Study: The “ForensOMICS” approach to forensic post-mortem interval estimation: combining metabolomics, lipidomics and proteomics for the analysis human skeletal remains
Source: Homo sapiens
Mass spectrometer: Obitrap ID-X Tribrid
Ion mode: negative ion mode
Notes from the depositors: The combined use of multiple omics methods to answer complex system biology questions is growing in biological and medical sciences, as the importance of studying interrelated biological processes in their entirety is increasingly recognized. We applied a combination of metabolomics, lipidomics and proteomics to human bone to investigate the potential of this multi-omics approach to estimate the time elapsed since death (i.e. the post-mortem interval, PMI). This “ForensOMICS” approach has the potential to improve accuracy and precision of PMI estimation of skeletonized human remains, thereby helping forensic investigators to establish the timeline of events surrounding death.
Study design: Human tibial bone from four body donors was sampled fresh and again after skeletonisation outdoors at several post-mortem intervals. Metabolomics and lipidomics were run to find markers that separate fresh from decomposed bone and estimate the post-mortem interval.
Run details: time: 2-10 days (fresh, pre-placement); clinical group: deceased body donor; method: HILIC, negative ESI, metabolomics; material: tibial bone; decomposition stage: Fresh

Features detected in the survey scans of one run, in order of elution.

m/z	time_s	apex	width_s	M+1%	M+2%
596.391	202	3.0e4	8	-	-
617.181	202	5.7e4	8	-	-
377.242	202	4.5e4	15	-	-
477.323	202	4.4e4	5	-	-
827.159	202	3.9e4	4	-	-
468.313	203	1.5e5	4	22	-
592.294	203	1.5e5	6	38	17
439.281	203	1.3e5	8	43	-
763.642	203	1.1e5	4	64	-
395.263	203	1.1e5	9	-	-
411.268	203	9.8e4	8	-	-
437.336	203	8.1e4	5	38	41
477.156	203	7.3e4	5	33	52
643.531	203	5.8e4	3	47	-
729.512	203	5.7e4	5	-	-
549.194	203	4.9e4	8	-	-
541.372	203	4.7e4	7	-	-
375.255	203	3.8e4	5	-	-
782.575	203	3.6e4	5	-	-
691.186	203	3.1e4	8	-	-
468.165	203	3.0e4	7	-	-
601.376	203	2.9e4	9	-	-
582.399	203	2.9e4	8	-	-
693.339	203	2.8e4	8	-	-
687.502	203	1.4e5	5	-	-
483.326	203	1.4e5	8	29	-
433.294	203	1.3e5	10	29	-
511.173	203	1.2e5	13	-	-
447.346	203	1.2e5	6	44	-
397.087	203	1.1e5	6	25	-
431.191	203	1.1e5	8	-	-
482.331	203	1.1e5	8	-	-
527.287	203	1.0e5	5	29	-
419.351	203	9.0e4	5	21	-
805.620	203	8.4e4	9	55	-
451.174	203	8.3e4	7	29	-
688.389	203	7.3e4	12	-	-
763.573	203	7.2e4	9	76	-
687.575	203	7.2e4	5	49	-
474.156	203	7.0e4	4	-	-
475.155	203	7.0e4	6	-	-
677.474	203	6.9e4	5	47	-
422.111	203	6.5e4	9	-	-
685.169	203	6.3e4	6	-	-
536.197	203	6.2e4	15	-	-
789.658	203	6.1e4	5	-	-
561.301	203	6.1e4	9	-	-
495.366	203	5.8e4	22	-	-
987.615	203	5.7e4	6	56	-
476.156	203	5.5e4	5	-	-
469.127	203	5.4e4	12	-	-
441.346	203	5.2e4	5	-	-
666.450	203	5.1e4	4	-	-
471.156	203	5.1e4	4	-	-
377.300	203	5.1e4	4	-	-
662.839	203	5.1e4	9	-	-
513.298	203	5.0e4	5	-	-
640.297	203	4.9e4	2	-	-
686.427	203	4.9e4	11	-	-
650.366	203	4.8e4	12	-	-
572.341	203	4.8e4	9	-	-
589.515	203	4.5e4	5	34	-
487.377	203	4.5e4	3	-	-
464.834	203	4.4e4	9	84	-
660.521	203	4.4e4	6	-	-
612.389	203	3.7e4	8	-	-
730.571	203	3.6e4	6	-	-
718.363	203	3.3e4	7	-	-
475.325	203	3.3e4	6	-	-
612.297	203	3.3e4	4	45	-
1033.622	203	3.3e4	4	86	-
406.305	203	3.2e4	10	-	-
456.250	203	3.2e4	6	-	-
600.809	203	3.0e4	5	-	-
586.357	203	3.0e4	8	-	-
473.155	203	3.0e4	6	-	-
991.420	203	3.0e4	4	-	-
486.279	203	3.0e4	5	-	-
498.304	203	3.0e4	6	-	-
400.907	203	2.9e4	8	-	-
457.388	203	2.9e4	4	-	-
359.260	203	2.9e4	5	-	-
781.505	203	2.9e4	10	66	-
699.459	203	2.9e4	6	-	-
641.373	204	9.9e4	12	60	33
772.483	204	9.2e4	11	-	-
617.475	204	6.6e4	8	44	-
711.502	204	5.8e4	8	36	-
740.601	204	5.0e4	6	-	-
559.304	204	4.5e4	8	-	-
532.823	204	3.8e4	9	-	-
735.502	204	3.3e4	8	-	-
1080.720	204	2.9e4	6	-	-
791.417	204	2.8e4	5	-	-
413.265	205	2.8e4	11	-	-
466.300	205	1.1e5	9	-	-
463.377	205	8.6e4	5	-	-
415.232	205	7.7e4	5	-	-
494.328	205	6.7e4	4	43	-
371.235	205	4.2e4	4	-	-
